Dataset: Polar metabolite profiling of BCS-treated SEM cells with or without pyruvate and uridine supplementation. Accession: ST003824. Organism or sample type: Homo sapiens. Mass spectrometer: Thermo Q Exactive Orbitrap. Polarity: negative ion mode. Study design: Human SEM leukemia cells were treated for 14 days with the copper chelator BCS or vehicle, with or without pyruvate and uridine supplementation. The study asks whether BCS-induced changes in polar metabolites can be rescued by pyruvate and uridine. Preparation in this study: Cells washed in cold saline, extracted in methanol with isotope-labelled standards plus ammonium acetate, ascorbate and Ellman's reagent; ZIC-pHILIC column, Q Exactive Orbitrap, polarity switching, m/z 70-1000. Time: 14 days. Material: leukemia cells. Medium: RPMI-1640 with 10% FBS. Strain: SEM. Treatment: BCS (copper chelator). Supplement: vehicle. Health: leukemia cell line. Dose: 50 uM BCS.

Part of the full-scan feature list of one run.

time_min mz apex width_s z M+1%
3.43 209.002 3.2e5 54 - -
3.43 153.987 2.7e5 16 - -
3.43 94.996 2.5e5 10 - -
3.43 392.986 2.4e5 25 - -
3.43 169.008 1.8e5 19 - -
3.43 877.871 1.6e5 12 - -
3.43 184.894 1.2e5 7 - -
3.43 908.839 1.2e5 12 - -
3.43 504.915 1.0e5 4 - -
3.43 145.123 9.7e4 9 - -
3.45 260.923 4.6e5 30 - -
3.45 96.999 1.2e5 10 - -
3.45 207.995 1.2e5 48 - -
3.45 157.962 1.1e5 7 - -
3.45 277.181 8.1e4 3 - -
3.45 250.145 7.1e4 10 - -
3.45 244.026 6.2e4 12 - -
3.48 855.890 5.2e5 16 1 76
3.48 216.933 3.7e5 28 - -
3.48 427.173 3.7e5 9 - -
3.48 106.996 2.9e5 10 - -
3.48 85.029 2.8e5 42 - -
3.48 179.056 2.3e5 12 - -
3.48 151.993 2.0e5 57 - -
3.48 186.965 2.0e5 9 - -
3.48 185.028 1.8e5 12 - -
3.48 185.155 1.4e5 9 - -
3.48 135.971 1.3e5 19 - -
3.48 341.957 1.0e5 15 - -
3.48 83.991 9.2e4 15 - -
3.48 224.987 8.7e4 7 - -
3.50 153.006 5.8e5 15 - -
3.50 876.869 4.9e5 15 - -
3.50 178.984 4.2e5 13 - -
3.50 152.983 3.6e5 9 - -
3.50 94.996 2.4e5 6 - -
3.50 149.043 1.6e5 13 - -
3.50 153.039 1.6e5 12 - -
3.50 269.049 1.5e5 10 - -
3.50 158.126 1.4e5 6 - -
3.50 92.022 1.4e5 41 - -
3.52 428.873 1.1e5 15 - -
3.53 854.888 1.3e6 18 - -
3.53 274.984 1.1e6 28 - -
3.53 520.962 3.1e5 10 - -
3.53 886.858 2.9e5 19 - -
3.53 162.993 1.7e5 6 - -
3.53 121.983 1.4e5 15 - -
3.53 402.967 1.3e5 9 - -
3.53 263.955 7.5e4 10 - -
3.55 152.971 1.2e6 34 - -
3.55 430.930 9.6e5 41 - -
3.55 152.984 4.2e5 7 - -
3.55 153.988 4.1e5 12 - -
3.55 187.960 3.4e5 19 - -
3.55 113.960 2.9e5 10 - -
3.55 125.997 1.6e5 6 - -
3.58 268.046 9.1e5 35 - -
3.58 844.897 4.9e5 10 - -
3.58 184.969 4.4e5 15 - -
3.58 127.967 1.7e5 12 - -
3.58 230.962 1.6e5 3 - -
3.58 414.937 1.3e5 7 - -
3.58 262.961 1.1e5 6 - -
3.60 151.963 8.4e5 37 - -
3.60 153.007 7.0e5 13 - -
3.60 87.045 4.3e5 114 - -
3.60 212.965 4.2e5 10 - -
3.60 149.994 3.2e5 10 - -
3.60 395.177 3.1e5 5 - -
3.60 335.947 2.7e5 10 - -
3.60 414.919 1.6e5 9 - -
3.62 294.960 1.2e6 34 - -
3.62 114.968 1.1e6 40 - -
3.62 165.992 5.8e5 82 - -
3.62 426.961 5.7e5 13 - -
3.62 73.029 4.2e5 13 - -
3.62 220.018 3.9e5 66 - -
3.62 92.014 3.7e5 21 - -
3.62 144.959 3.1e5 18 - -
3.62 223.028 3.1e5 4 - -
3.62 128.035 2.9e5 7 - -
3.62 126.990 2.8e5 10 - -
3.62 199.948 2.1e5 9 - -
3.62 178.929 2.0e5 12 - -
3.62 157.962 1.8e5 6 - -
3.64 426.998 7.6e5 31 - -
3.64 426.985 7.2e5 16 - -
3.64 379.007 2.8e5 7 - -
3.65 101.024 9.3e5 12 - -
3.65 229.954 5.8e5 25 - -
3.65 168.966 4.2e5 31 - -
3.65 152.995 3.6e5 15 - -
3.65 168.012 2.7e5 19 - -
3.65 231.954 1.9e5 10 - -
3.65 431.933 1.9e5 19 - -
3.65 184.895 1.8e5 15 - -
3.67 111.009 1.2e6 15 - -
3.67 426.907 1.2e6 31 - -
3.67 258.087 3.9e5 4 - -
